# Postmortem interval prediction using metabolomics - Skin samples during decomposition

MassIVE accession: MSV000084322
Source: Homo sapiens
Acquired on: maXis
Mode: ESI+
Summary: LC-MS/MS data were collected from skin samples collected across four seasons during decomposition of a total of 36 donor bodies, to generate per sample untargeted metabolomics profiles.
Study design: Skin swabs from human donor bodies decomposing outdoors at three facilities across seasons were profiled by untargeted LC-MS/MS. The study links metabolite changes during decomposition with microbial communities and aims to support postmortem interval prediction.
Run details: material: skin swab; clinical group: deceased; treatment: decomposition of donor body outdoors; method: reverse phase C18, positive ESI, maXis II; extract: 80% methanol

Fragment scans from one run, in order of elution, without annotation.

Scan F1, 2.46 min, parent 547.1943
ProductMz|rel_int
165.0505|5
182.9500|3
188.0288|3
193.0876|4
215.1371|3
219.0086|5
220.8801|3
227.0651|3
233.0807|24
234.0846|4
235.0813|8
235.1247|4
238.1219|3
241.0437|5
242.1416|3
261.1135|3
267.1487|3
270.1039|3
270.1349|3
273.2170|6
281.1317|4
283.1536|4
304.1517|3
337.0515|15
337.1019|100
338.1099|26
365.1345|8
366.1571|4
369.1497|4
375.1173|4
389.1419|3
394.1652|3
402.2454|4
457.1452|3
491.1604|4
544.2549|4

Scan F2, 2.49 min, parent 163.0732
ProductMz|rel_int
105.0238|39
106.0403|47
131.0543|27
163.0693|100

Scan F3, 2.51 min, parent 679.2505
ProductMz|rel_int
163.0851|3
181.0502|4
197.0524|4
245.0822|3
249.0896|3
258.0522|2
270.1596|2
276.1530|3
287.1482|3
288.1806|2
291.1056|3
337.1075|56
338.0410|3
338.1122|8
338.1799|2
339.1338|4
341.0966|3
343.1099|4
349.0985|3
365.1357|100
366.1400|33
367.1514|6
404.2180|3
421.1530|3
437.1459|4
443.0306|3
451.2188|3
467.1202|2
469.3505|2
491.2231|4
497.1328|3
511.0903|3
512.2945|2
534.2220|2
575.7215|4
577.2621|3

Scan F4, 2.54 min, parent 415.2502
ProductMz|rel_int
89.0530|18
90.0592|23
98.0568|21
124.1120|22
133.0587|19
133.0825|100
147.0683|21
177.0889|16
177.1160|60
179.0731|15
184.1668|26
193.0620|13
197.0328|23
197.0738|18
205.0571|22
223.1596|26
225.0833|13
248.0804|15
254.0773|19
258.1219|20
261.1154|16
265.1411|16
271.0228|19
277.0962|21
309.1957|15
327.2061|14
343.2058|18
346.1818|15
367.1677|19
370.0908|13
371.2307|13
378.2251|20
381.1472|13
397.1658|18
412.0252|12
413.1841|13

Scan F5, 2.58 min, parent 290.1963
ProductMz|rel_int
98.0643|6
100.0818|6
109.1072|4
112.0833|2
113.0542|4
118.0866|5
128.0710|7
129.1074|6
158.9838|5
166.1200|4
166.1370|6
170.0782|6
174.0783|8
188.0854|4
194.1375|3
207.9519|5
212.1272|5
212.1631|11
215.0859|5
228.1592|4
230.1512|6
236.1524|4
244.1788|3
245.1897|4
256.1605|5
257.1844|2
271.1346|3
272.1494|4
272.1906|18
273.1782|3
274.0981|4
286.0631|5
288.1427|6
288.1706|6
288.2238|2
290.1940|100

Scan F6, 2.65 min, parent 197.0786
ProductMz|rel_int
155.1061|12
179.0275|5
193.0091|11
197.0810|100

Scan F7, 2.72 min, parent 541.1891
ProductMz|rel_int
145.0523|7
155.0858|11
158.0770|8
164.0697|8
182.0600|11
193.0826|7
217.0942|10
223.0913|9
225.0624|10
233.0518|13
234.0784|10
238.1776|9
249.1277|14
261.0938|8
261.1724|9
267.1463|9
279.1044|9
281.1356|13
283.1471|13
295.1842|7
329.0741|10
336.0504|13
337.0789|9
338.1163|10
339.2016|8
343.2199|8
344.0375|8
372.1528|9
398.1526|7
428.0096|7
478.3219|7
479.1718|8
523.2376|7
525.1245|8
539.1959|7
541.1885|100

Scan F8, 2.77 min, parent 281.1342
ProductMz|rel_int
91.9869|2
109.1025|4
118.0837|5
127.0386|4
132.0538|4
153.1007|5
165.0915|2
167.1132|7
168.0660|7
169.1055|3
177.0902|5
186.0813|3
199.0575|3
203.1311|6
209.0791|6
213.1172|4
221.2160|4
223.1268|3
225.0940|3
227.1194|5
235.0678|6
236.1736|10
245.1395|5
251.1288|5
257.0339|4
265.1425|4
265.1813|4
271.0742|4
279.1684|4
281.1351|100

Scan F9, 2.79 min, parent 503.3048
ProductMz|rel_int
89.0592|100
131.0363|44
132.1077|45
133.0872|64
138.0962|45
162.9967|33
177.1188|76
181.0479|44
208.1129|42
221.0899|30
221.1449|56
227.1452|35
229.1603|30
245.1844|39
249.1168|45
256.0361|29
261.1048|85
265.1051|62
267.0952|38
267.1501|68
269.1737|29
276.1391|26
291.0925|49
291.1165|49
302.0428|28
309.1689|38
321.1267|52
337.1013|26
357.0960|41
388.0602|28
390.2640|29
397.2447|29
440.2237|33
473.1767|28
501.2083|26
501.2922|31

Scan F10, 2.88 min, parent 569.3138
ProductMz|rel_int
121.0985|23
175.0570|22
176.0714|33
181.0765|21
182.0715|23
183.0711|26
206.0955|23
234.0891|29
243.0932|22
249.0759|33
249.1108|100
250.1118|37
259.0828|22
267.1311|24
268.1557|29
271.0504|29
271.1697|24
273.0446|22
280.1236|27
283.1294|25
302.1914|24
307.1540|27
308.1430|32
310.1636|23
311.2349|21
317.1379|21
318.1445|23
325.1586|35
328.1964|31
337.0960|21
361.1721|54
365.0883|37
365.1312|84
400.2128|23
529.2621|23
549.2054|26

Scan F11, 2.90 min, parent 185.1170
ProductMz|rel_int
93.0664|100
95.0864|96
125.0866|53
139.1214|100
149.0933|59
156.1542|51
163.0279|53
163.1119|53
164.9907|70
166.0972|74
167.1025|57

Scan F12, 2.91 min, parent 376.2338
ProductMz|rel_int
119.0890|12
129.0645|10
135.0555|8
139.1041|10
141.0860|10
149.0406|10
149.0618|9
155.0299|9
167.0503|11
167.0757|8
174.0760|18
176.1509|10
181.1223|9
185.0970|11
192.0839|13
195.0696|9
195.1080|11
202.1060|10
212.1776|9
227.0974|12
244.1897|9
245.0523|10
251.2142|13
259.0925|10
259.1318|11
280.1380|11
294.2036|9
315.0878|17
328.1884|12
333.1269|9
341.2226|17
343.0882|9
356.1478|10
358.2294|10
374.2165|16
376.2348|100

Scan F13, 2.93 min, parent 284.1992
ProductMz|rel_int
95.0868|26
105.0315|26
114.0665|45
141.0926|35
143.0992|34
154.0661|29
167.0682|36
167.0960|26
171.1208|26
179.1044|26
179.1892|25
181.1720|37
182.1120|24
195.0684|28
209.0717|23
221.1130|29
233.1232|34
234.1606|56
236.1602|24
240.2011|23
241.2103|25
247.2509|48
248.1414|25
252.1389|38
252.1608|62
253.1747|58
255.2032|29
265.1351|24
265.1852|27
265.2519|32
267.1662|31
267.2019|32
271.2252|35
274.0242|37
282.1883|47
284.2021|100

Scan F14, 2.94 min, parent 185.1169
ProductMz|rel_int
91.8793|31
95.0901|55
155.0692|66
167.1364|100
181.1300|95

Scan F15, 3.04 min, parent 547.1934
ProductMz|rel_int
85.0430|5
164.9733|5
167.0725|6
173.0486|5
181.0452|9
182.0886|5
187.0762|4
193.1356|5
226.1503|5
233.0456|4
233.0778|22
234.1041|5
235.1122|6
249.1606|7
251.0699|4
265.1487|5
271.0892|4
287.1138|4
307.1252|9
307.1603|5
313.1649|5
315.1277|5
317.2035|4
323.1373|9
324.1465|5
337.0398|16
337.1002|100
338.1027|30
339.1070|11
340.1705|5
387.2318|5
454.1247|5
515.4170|5
544.2071|5
545.1297|6
547.2015|23

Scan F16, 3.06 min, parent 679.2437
ProductMz|rel_int
175.0975|4
235.0662|2
246.1834|2
252.1517|2
309.1767|2
335.1322|2
337.1065|44
338.1077|6
343.1122|2
363.1914|3
364.9982|3
365.0715|5
365.1369|100
366.1028|5
366.1398|21
367.1439|5
393.1766|2
538.0311|2

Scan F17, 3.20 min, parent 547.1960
ProductMz|rel_int
99.0451|5
141.0233|5
168.0695|5
173.1010|4
181.0504|8
189.0960|4
200.1096|4
219.0959|5
233.0560|13
233.0799|10
240.1481|4
244.1909|5
271.0972|4
272.0910|5
280.1721|4
283.1565|7
291.1312|5
294.1416|4
299.2343|4
300.1364|4
305.1337|9
321.1347|4
337.0266|6
337.1033|100
338.1115|39
347.1957|4
349.1248|4
356.1284|4
369.2324|5
402.2203|4
416.2020|4
417.0991|6
457.2067|5
509.2583|5
545.1696|7
545.2097|8

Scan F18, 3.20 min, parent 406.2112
ProductMz|rel_int
95.0518|61
177.1100|52
179.0578|73
191.0691|81
207.0358|66
211.0896|56
213.0473|96
221.0878|76
226.0906|65
227.1172|50
231.1546|74
233.0853|48
239.1261|49
240.1651|60
241.0847|53
247.0970|67
249.0731|52
261.1075|52
283.0995|42
302.1101|49
306.0854|54
312.0961|59
329.1334|50
335.1940|52
339.0882|68
352.2326|49
361.2119|46
372.2760|49
376.1112|72
385.1877|55
387.1796|51
389.2909|43
396.2194|52
399.1535|47
404.2019|100
404.2577|88

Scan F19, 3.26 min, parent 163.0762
ProductMz|rel_int
89.0502|32
105.0289|100
105.1413|10
130.0374|27

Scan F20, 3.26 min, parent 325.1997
ProductMz|rel_int
99.0229|14
102.0886|9
105.0353|12
125.1005|12
126.1092|7
144.0933|9
147.0451|8
149.0652|8
149.1323|8
163.1067|7
171.0701|11
173.0785|12
174.1246|8
176.0821|12
177.0950|8
177.1496|10
178.9937|10
191.0540|8
203.1116|8
205.1983|6
211.1003|16
212.1254|9
222.1013|9
225.0448|16
230.0613|14
233.1505|7
234.1627|11
249.0790|6
267.0638|6
281.0293|8
288.1593|8
307.1778|7
307.1966|10
319.1264|6
323.1823|10
325.1968|100

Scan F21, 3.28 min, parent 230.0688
ProductMz|rel_int
96.0529|6
100.9912|6
105.0349|100
106.0355|6
107.0889|7
125.0903|6
145.0083|5
149.0565|25
150.0652|36
151.0731|7
153.0784|6
160.9970|11
163.0285|13
175.0885|8
178.9938|8
181.0394|12
186.0925|10
195.1469|8
197.0098|43
198.0140|7
199.0126|5
207.0383|7
207.0605|14
212.0553|7
212.0961|15
213.1115|6
213.1507|7
215.0180|41
216.0351|4
221.0785|6
230.0698|61

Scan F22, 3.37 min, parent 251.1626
ProductMz|rel_int
99.0451|62
105.0381|49
109.1026|98
125.0620|45
137.1219|40
145.1063|51
157.0425|82
178.1375|55
179.0893|100
179.1506|74
191.0378|51
215.1318|60
217.0740|74
232.1463|59
232.9995|46
233.1064|56
233.1334|52
247.0798|94
249.1119|30

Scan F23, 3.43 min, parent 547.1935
ProductMz|rel_int
209.1371|2
210.1149|2
233.0783|24
234.0826|3
253.1344|3
317.7766|2
336.9396|2
337.1048|100
338.0472|3
338.1123|19
339.1165|5
365.1388|4
545.3074|2

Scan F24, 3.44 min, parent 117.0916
ProductMz|rel_int
83.0504|7
87.0406|7
89.0617|14
101.0606|5
117.0895|100

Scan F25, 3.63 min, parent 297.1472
ProductMz|rel_int
97.1012|47
99.0344|48
105.0232|33
107.0503|100
111.1175|41
117.0639|41
123.0448|49
127.1133|44
133.0633|61
137.0630|39
144.0908|33
147.0877|33
151.1142|68
161.0984|37
166.0586|36
177.0826|48
179.0723|43
182.0510|36
185.1613|39
195.0566|36
197.0627|32
203.1102|35
211.0639|61
220.1561|46
222.0931|55
225.0971|70
227.0971|36
234.1124|36
251.0968|35
257.2505|65
259.1843|35
277.1628|41
279.1028|41
279.1482|66
281.1373|59
281.1549|65

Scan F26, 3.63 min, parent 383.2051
ProductMz|rel_int
161.0560|11
173.1268|11
183.1164|16
184.0398|14
195.0959|15
197.0561|15
203.1490|14
205.1692|12
207.1066|18
209.0709|15
209.1119|14
212.1610|15
223.1708|13
227.1738|12
231.1072|23
234.1566|13
239.1194|18
267.0948|16
277.2229|12
279.1220|13
301.1867|12
308.1840|14
313.1197|16
323.1583|15
327.1884|11
340.1906|15
346.1992|16
349.1953|14
364.2410|12
365.1663|12
381.1126|12
381.1794|54
381.2231|13
381.2527|17
381.2722|21
383.2077|100

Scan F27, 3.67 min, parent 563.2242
ProductMz|rel_int
125.0941|2
233.0628|3
249.1066|14
249.1424|5
251.1309|3
335.1487|3
335.1740|3
335.2058|3
337.0313|5
337.1024|100
337.2000|2
338.1113|14
339.0996|3
339.1239|5
351.1887|2
365.1274|3
561.4047|3
563.2246|3

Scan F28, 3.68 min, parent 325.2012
ProductMz|rel_int
91.0584|69
96.0444|45
123.0327|47
124.0764|58
125.0632|44
127.0597|47
127.1162|57
128.0508|42
135.0733|49
141.0870|47
147.0852|45
147.1237|58
162.1404|47
164.1100|58
195.0830|43
195.1044|43
208.0952|60
213.1292|47
220.1316|64
227.1605|51
237.0420|44
247.1660|53
248.1446|61
249.1566|53
263.0673|46
265.1674|49
275.1656|52
282.2138|49
283.2005|42
285.0601|50
289.1826|100
290.1851|61
291.2090|49
305.1983|69
308.1716|48
309.1881|72

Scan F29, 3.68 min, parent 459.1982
ProductMz|rel_int
86.0741|5
112.0806|6
118.0899|7
125.0994|5
128.0819|9
152.0564|5
167.0756|5
200.1578|7
207.0473|6
211.0980|6
222.1064|5
233.0807|100
249.0343|8
249.1068|79
249.1462|21
250.0845|10
250.1089|9
250.1482|10
261.1256|5
272.1810|6
274.1844|5
277.1510|5
283.1355|5
283.1754|6
288.2241|6
302.0608|7
309.2026|5
345.1768|6
373.1709|5
377.3052|6
441.2579|5
442.2709|8
457.2276|10
457.2929|6
457.3293|6
459.1932|5

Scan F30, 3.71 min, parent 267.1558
ProductMz|rel_int
108.0904|9
109.0672|6
121.0974|7
139.1115|4
160.9883|5
167.0875|4
170.0833|5
171.0827|2
174.1379|7
178.1495|6
187.1421|6
191.1277|6
195.1205|6
203.0285|5
205.0158|3
213.1460|5
220.1851|5
223.1471|6
223.1788|5
231.1420|2
242.1486|6
247.1420|5
247.1730|5
249.1227|5
249.2217|5
250.1492|6
265.1397|5
265.1797|5
267.1539|100

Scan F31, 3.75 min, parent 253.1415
ProductMz|rel_int
85.0302|2
107.0524|3
107.0911|3
109.0688|3
114.0677|3
127.0713|1
131.1650|1
143.0880|3
165.0679|2
175.0762|2
183.0897|2
199.1192|4
217.1063|3
218.9207|4
219.1198|3
219.2227|2
229.0470|2
235.1505|11
235.1819|3
235.2276|2
235.2849|1
237.1446|5
237.2197|3
239.0497|2
245.0556|3
247.0636|3
253.1447|100

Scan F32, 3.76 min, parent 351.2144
ProductMz|rel_int
88.1123|2
127.0366|2
129.0559|2
130.0007|2
145.0948|2
149.0937|2
151.0645|2
163.0909|2
170.0281|2
170.0856|3
201.0511|2
206.1628|2
212.1252|2
217.1160|2
217.1722|2
235.1176|2
236.0134|2
249.1537|2
251.1188|2
253.2121|2
261.0311|2
261.0979|2
261.1736|2
266.1506|2
271.1599|1
273.1521|2
287.1530|2
291.1243|2
306.1633|2
313.1904|2
316.1021|2
333.2137|2
334.2094|3
349.1382|9
349.1980|22
351.2118|100

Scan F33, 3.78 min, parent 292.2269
ProductMz|rel_int
84.0695|18
114.0695|19
121.1001|25
123.0657|22
127.0771|27
127.1006|17
129.0593|16
147.0741|17
155.1080|31
161.0607|36
161.1339|21
176.1021|23
176.1537|20
179.1154|21
187.1508|20
205.1137|17
207.0934|20
213.0933|20
220.1068|23
233.0867|30
233.1469|36
233.1797|17
246.1912|51
246.2191|23
247.2154|18
250.1209|20
255.1326|29
255.1745|57
270.0825|22
273.1814|100
274.1366|18
274.1852|60
275.1341|41
275.1874|20
275.2111|20
290.1270|18

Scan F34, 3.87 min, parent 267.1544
ProductMz|rel_int
95.0753|57
122.0893|78
129.0546|41
131.0858|46
131.9760|93
139.9830|78
145.0675|84
155.1043|41
156.0521|66
156.0763|92
161.1325|52
168.1625|84
171.1117|56
178.9970|63
179.1455|91
182.1015|54
184.0983|59
191.0854|68
191.1058|43
201.0287|32
204.0625|38
221.1180|39
231.1179|58
231.1837|54
233.0843|59
233.1562|58
236.1773|56
243.0600|69
248.1288|56
248.2355|64
249.1262|32
249.1541|100
250.1990|48
251.1265|58
257.0681|42
265.2409|53

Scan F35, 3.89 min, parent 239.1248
ProductMz|rel_int
80.9479|3
95.0811|10
105.0302|18
117.0911|12
127.0105|7
151.0672|10
153.1272|5
161.1145|6
163.0772|79
164.0853|10
175.9899|4
178.0634|3
183.1449|7
192.1139|6
202.2096|2
203.1478|6
215.0244|4
223.1703|7
239.1218|100

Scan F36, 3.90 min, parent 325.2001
ProductMz|rel_int
103.0371|13
107.0112|13
107.0533|17
109.0731|14
109.1012|22
119.0911|16
123.0740|13
147.0717|13
153.9957|14
159.1158|24
165.1347|16
183.1139|17
189.1053|24
190.9913|13
193.1196|14
195.0494|18
207.1189|16
207.1486|15
219.1390|18
249.1697|14
259.1598|25
261.1814|22
271.1771|20
273.1419|14
287.0021|17
289.1804|100
290.1765|34
291.1948|15
305.1432|13
307.1343|13
307.1836|54
308.1910|18
309.1700|20
323.1324|20
323.1828|46
325.1968|84

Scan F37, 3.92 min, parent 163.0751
ProductMz|rel_int
105.0345|100
107.0490|58
131.0498|32
132.0532|52

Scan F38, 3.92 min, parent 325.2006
ProductMz|rel_int
107.0850|31
122.1085|34
124.0688|28
125.0959|34
147.1160|31
151.1226|29
159.1259|39
160.1215|31
161.0692|51
166.1273|31
169.0834|29
173.1212|28
194.0658|34
195.1200|46
196.1001|39
197.0818|32
201.1617|28
205.1228|30
209.1082|29
239.0767|33
245.1942|28
247.1015|29
261.1947|29
278.1777|40
284.2446|32
289.1818|75
291.2065|61
295.2191|35
306.1234|36
306.1594|46
307.1792|100
309.0464|31
309.1459|29
309.2136|31
318.7104|44
323.2313|28

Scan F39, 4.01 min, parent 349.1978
ProductMz|rel_int
95.0524|10
99.0459|6
99.0851|7
101.0517|5
102.0839|7
121.0679|6
141.0904|9
154.1225|6
168.1095|7
171.0919|6
175.1137|8
197.1161|5
215.1439|6
229.0608|6
229.1604|8
231.1836|5
232.1024|6
239.1530|8
249.0618|12
258.1973|6
263.1606|6
266.1800|6
274.1671|8
276.1990|6
277.1557|7
294.2017|9
295.2376|7
301.1028|7
304.2228|9
311.1733|6
315.1253|6
333.2948|5
347.1479|5
347.1815|18
347.2161|9
349.1960|100

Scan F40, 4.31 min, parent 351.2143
ProductMz|rel_int
95.0464|7
109.0967|10
165.0889|6
173.1143|8
181.1149|14
191.1432|5
193.1222|8
195.0572|7
199.1020|7
207.1017|6
214.1623|6
217.9421|5
223.1575|8
236.1860|7
239.0885|21
240.0966|8
241.1959|6
251.1003|8
257.0612|6
259.1941|7
285.0680|5
285.1037|13
287.1741|7
290.1897|6
297.1282|6
299.1787|5
307.1425|7
307.1898|6
314.1800|5
315.1982|8
332.1886|9
333.2093|9
335.2337|7
349.1407|8
349.2020|100
351.2096|80
